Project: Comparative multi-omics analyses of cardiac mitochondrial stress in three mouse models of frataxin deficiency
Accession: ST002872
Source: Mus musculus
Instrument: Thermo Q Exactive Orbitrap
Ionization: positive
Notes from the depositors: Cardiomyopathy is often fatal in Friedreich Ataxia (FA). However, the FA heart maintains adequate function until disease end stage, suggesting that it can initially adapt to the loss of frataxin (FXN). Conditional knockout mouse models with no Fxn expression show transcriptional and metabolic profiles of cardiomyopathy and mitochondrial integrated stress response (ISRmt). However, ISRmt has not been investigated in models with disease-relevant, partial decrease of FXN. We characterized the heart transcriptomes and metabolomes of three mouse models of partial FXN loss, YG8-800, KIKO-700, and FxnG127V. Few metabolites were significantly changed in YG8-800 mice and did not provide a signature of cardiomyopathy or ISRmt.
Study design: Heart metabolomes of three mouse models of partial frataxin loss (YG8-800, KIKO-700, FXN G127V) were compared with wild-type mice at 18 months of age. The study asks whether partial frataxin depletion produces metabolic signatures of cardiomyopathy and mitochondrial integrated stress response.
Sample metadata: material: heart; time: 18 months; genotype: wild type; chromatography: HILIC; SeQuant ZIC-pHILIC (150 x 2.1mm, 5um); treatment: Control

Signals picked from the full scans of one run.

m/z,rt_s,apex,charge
212.081,804,4.0e4,-
109.028,804,3.3e4,-
156.138,804,2.7e4,-
887.978,804,2.7e4,-
790.013,805,9.9e4,1
526.032,805,7.1e4,1
538.083,805,4.5e4,-
189.168,805,2.6e4,-
768.032,806,3.4e5,1
529.970,806,3.3e5,1
551.951,806,3.8e4,-
567.061,806,3.1e4,-
935.031,806,3.0e4,-
126.999,806,2.6e4,-
546.998,808,1.3e5,1
136.056,808,4.3e4,-
222.055,808,3.7e4,-
389.095,809,3.4e5,1
627.948,809,1.5e5,-
166.052,809,4.5e4,-
629.947,809,3.3e4,-
589.009,809,3.1e4,-
631.018,809,2.9e4,-
206.077,810,2.8e5,-
605.979,810,7.7e4,-
359.084,810,5.6e4,-
212.081,810,5.1e4,-
589.991,810,4.7e4,-
208.075,810,4.3e4,-
144.138,810,4.0e4,-
207.078,810,3.6e4,-
719.090,810,3.6e4,-
189.153,810,3.4e4,-
124.024,810,3.2e4,-
507.952,810,3.1e4,-
164.067,810,2.6e4,-
333.058,810,2.3e4,-
247.107,810,2.3e4,-
172.133,810,2.3e4,-
184.045,810,2.2e4,-
212.087,811,1.2e5,-
212.084,811,1.1e5,-
213.094,811,7.3e4,-
205.154,811,6.3e4,-
248.087,811,5.8e4,-
725.924,811,5.2e4,-
868.137,811,3.2e4,-
649.939,811,3.0e4,-
190.157,811,2.9e4,-
224.083,811,2.6e4,-
505.003,811,2.4e4,-
164.056,813,1.6e5,-
347.149,813,1.5e5,-
152.070,813,5.3e4,-
155.081,813,4.9e4,-
423.182,813,4.3e4,-
628.949,813,3.7e4,-
108.081,813,2.4e4,-
531.990,813,2.2e4,-
204.123,814,3.7e5,-
133.074,814,2.3e5,-
258.110,814,1.6e5,-
268.103,814,1.3e5,-
343.164,814,7.6e4,-
633.017,814,5.0e4,-
191.164,814,3.8e4,-
270.148,814,3.5e4,-
147.055,814,3.5e4,-
231.134,814,2.8e4,-
177.088,814,2.6e4,-
325.153,815,5.0e4,-
175.144,815,3.8e4,-
545.959,815,3.4e4,-
224.139,815,2.3e4,-
458.181,816,1.8e5,1
372.544,816,7.3e4,2
212.105,816,7.1e4,-
248.090,816,5.0e4,-
627.200,816,4.3e4,-
82.674,816,3.7e4,-
410.086,816,2.9e4,-
933.984,816,2.8e4,-
747.908,816,2.5e4,-
766.063,818,7.4e4,1
912.004,818,6.3e4,-
448.973,818,3.5e4,-
348.152,818,2.2e4,-
426.991,819,1.7e5,1
530.989,819,6.1e4,-
566.077,819,3.6e4,-
567.969,819,2.6e4,-
320.108,819,2.3e4,-
123.050,819,2.3e4,-
136.056,820,5.9e4,-
136.057,822,4.6e4,-
234.087,823,1.8e5,-
340.080,823,1.5e5,1
551.968,823,6.0e4,-
136.067,823,6.0e4,-
123.059,823,2.2e4,-
450.018,824,4.7e4,-
252.993,824,3.5e4,-
380.857,824,2.3e4,-
253.081,825,4.2e4,-
263.087,827,1.0e5,-
290.098,827,8.4e4,-
394.091,827,4.4e4,-
348.140,827,3.0e4,-
362.062,827,2.4e4,-
274.014,828,2.2e4,-
246.109,829,1.8e5,1
404.025,831,3.7e5,1
100.112,831,6.3e4,-
426.006,831,5.4e4,-
307.584,831,4.5e4,-
288.228,832,5.0e4,-
402.226,832,4.4e4,-
519.178,832,3.7e4,-
95.060,833,3.6e5,-
307.083,833,2.7e5,-
250.051,833,4.6e4,-
824.246,833,3.5e4,-
306.093,833,2.7e4,-
156.077,835,1.9e5,1
249.071,835,7.1e4,-
735.093,835,3.5e4,-
637.113,835,3.4e4,-
651.114,835,2.9e4,-
399.144,835,2.9e4,-
657.122,836,7.8e4,1
192.050,836,3.7e4,-
315.158,837,6.2e4,-
568.137,837,5.5e4,-
136.057,837,4.1e4,-
172.096,837,3.0e4,-
223.082,837,2.3e4,-
181.083,838,2.6e4,-
328.940,841,3.0e4,-
133.074,844,2.8e5,-
229.154,844,2.2e5,-
187.000,844,1.3e5,-
268.104,844,1.1e5,-
148.004,844,7.8e4,-
208.982,844,6.6e4,-
212.105,844,3.9e4,-
169.986,844,3.7e4,-
106.086,844,3.6e4,-
143.118,844,3.6e4,-
146.117,844,2.6e4,-
230.964,845,8.0e4,-
654.060,845,4.3e4,-
604.104,845,3.1e4,-
350.922,845,2.2e4,-
262.906,846,6.4e4,-
330.072,846,4.1e4,-
248.076,846,4.0e4,-
240.925,846,3.9e4,-
854.122,846,2.7e4,-
238.038,848,4.1e4,-
142.948,849,2.2e5,-
164.930,849,8.6e4,-
300.891,849,2.5e4,-
158.922,849,2.2e4,-
133.097,852,3.8e5,1
115.086,852,1.3e5,-
277.103,852,6.6e4,-
212.105,852,4.0e4,-
116.070,853,3.8e5,1
590.089,853,7.7e4,1
347.228,853,4.9e4,-
711.046,854,6.7e4,1
74.119,854,4.6e4,-
689.064,856,2.3e5,1
787.040,857,2.6e4,-
183.974,858,6.3e4,-
130.086,860,2.0e5,1
372.216,860,1.1e5,1
263.087,860,6.4e4,-
355.018,860,3.7e4,-
173.128,861,4.2e4,-
142.086,862,1.1e5,-
113.107,862,7.8e4,-
524.152,862,4.3e4,-
116.107,862,3.7e4,-
397.102,862,3.6e4,-
98.096,862,3.6e4,-
291.082,864,3.8e5,1
313.064,864,2.8e5,1
134.045,864,7.9e4,-
394.145,864,3.3e4,-
335.045,864,2.8e4,-
329.037,865,2.5e4,-
271.053,868,4.1e4,-
249.071,869,1.7e5,1
193.002,869,2.5e4,-
212.953,870,4.1e4,-
140.070,870,2.6e4,-
158.621,871,1.1e5,-
537.098,871,4.1e4,2
168.989,871,2.6e4,-
